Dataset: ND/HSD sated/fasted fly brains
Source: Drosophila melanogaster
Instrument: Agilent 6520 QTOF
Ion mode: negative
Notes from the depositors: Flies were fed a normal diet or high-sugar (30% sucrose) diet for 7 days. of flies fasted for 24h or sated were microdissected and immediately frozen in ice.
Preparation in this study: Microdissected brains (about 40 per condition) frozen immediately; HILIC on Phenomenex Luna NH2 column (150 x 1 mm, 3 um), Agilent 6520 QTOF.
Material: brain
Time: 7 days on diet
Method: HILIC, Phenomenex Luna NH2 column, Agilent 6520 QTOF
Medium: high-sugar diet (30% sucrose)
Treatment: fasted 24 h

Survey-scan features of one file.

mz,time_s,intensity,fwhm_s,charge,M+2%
652.603,128,3.2e3,28,-,-
374.290,128,2.2e3,35,1,-
366.337,128,2.2e3,27,1,-
600.519,129,2.0e4,31,-,-
602.519,129,9.9e3,30,-,-
283.274,129,7.0e3,20,-,-
255.238,129,3.9e3,20,-,-
630.557,129,3.5e3,29,-,-
445.197,129,3.1e3,43,1,-
223.028,129,3.1e3,33,-,-
699.491,129,2.8e3,34,1,-
697.477,129,2.4e3,38,-,-
336.327,130,3.5e4,26,1,-
300.270,130,1.5e4,27,-,-
591.582,130,1.1e4,23,1,16
572.486,130,8.6e3,31,-,-
308.295,130,4.0e3,25,-,-
297.262,130,3.6e3,31,-,-
298.260,130,2.7e3,27,-,-
280.264,131,4.9e5,27,-,-
278.249,131,6.5e4,27,1,-
282.277,131,2.7e4,28,-,-
599.527,131,2.0e4,29,-,-
294.243,131,1.2e4,34,1,-
628.559,131,8.9e3,28,-,-
253.217,131,2.7e3,30,-,-
574.488,132,4.8e3,29,1,-
603.521,132,4.0e3,27,-,-
206.163,132,3.5e3,33,-,-
711.306,132,2.2e3,23,1,-
292.228,133,1.1e4,28,1,-
312.254,133,4.0e3,41,-,-
377.220,133,3.7e3,29,-,-
629.557,134,7.6e3,27,-,-
150.933,134,4.4e3,29,-,-
372.279,134,4.0e3,43,1,-
310.238,134,3.1e3,38,-,-
281.267,135,9.4e4,27,-,-
205.159,135,2.0e4,34,-,-
627.558,135,1.8e4,27,-,-
296.259,135,1.5e4,34,-,-
423.326,135,7.3e3,34,-,-
301.273,135,3.0e3,26,-,-
393.214,135,2.9e3,35,-,-
290.213,135,2.4e3,21,1,-
152.930,136,3.1e3,29,-,-
254.248,137,8.0e3,26,-,-
424.331,140,2.9e3,33,-,-
332.233,145,2.9e3,34,-,-
283.272,146,4.0e3,12,-,-
421.154,146,3.1e3,31,-,-
348.228,146,2.7e3,32,1,-
391.202,146,2.2e3,11,-,-
330.221,146,2.2e3,13,-,-
350.241,147,2.5e3,25,-,-
314.269,148,3.1e3,33,-,-
982.993,149,1.6e4,17,1,-
996.011,149,1.5e4,20,1,-
999.921,149,1.4e4,31,1,-
119.036,149,1.1e4,51,1,-
956.974,149,6.2e3,17,-,-
1033.988,149,5.7e3,25,-,-
255.234,150,2.8e3,8,1,-
178.086,150,2.4e3,18,-,-
186.973,150,2.3e3,26,-,-
311.202,151,4.8e3,9,-,-
966.997,154,5.2e4,15,1,4
966.001,154,4.4e4,15,-,-
955.972,154,2.9e4,15,-,-
1001.919,154,1.3e4,26,1,-
957.969,154,1.0e4,15,1,5
1015.983,154,5.2e3,17,-,-
1041.041,154,3.2e3,68,1,-
482.327,155,2.1e3,8,-,-
235.180,156,3.5e3,11,-,-
794.552,157,4.2e3,6,1,21
821.581,157,4.0e3,6,-,-
816.572,158,3.0e4,5,1,88
842.585,158,2.0e4,5,1,-
233.154,158,1.9e4,5,1,-
844.595,158,1.6e4,5,1,39
840.573,158,1.2e4,5,1,-
790.555,158,1.2e4,5,1,-
1040.039,158,1.1e4,89,-,-
814.560,158,9.5e3,5,1,-
788.542,158,4.8e3,5,1,-
151.039,158,4.2e3,10,-,-
303.202,158,2.8e3,6,-,-
838.559,158,2.1e3,6,1,-
764.533,158,2.1e3,5,1,77
264.160,159,1.8e4,12,1,-
578.344,161,1.7e4,6,1,100
554.333,161,1.5e4,6,1,48
552.329,161,1.3e4,6,1,-
176.071,161,9.6e3,8,1,-
582.349,161,8.2e3,6,1,22
433.235,161,3.7e3,6,1,-
435.251,161,2.4e3,6,1,-
576.330,161,2.1e3,5,-,-
407.218,162,2.5e3,8,-,-
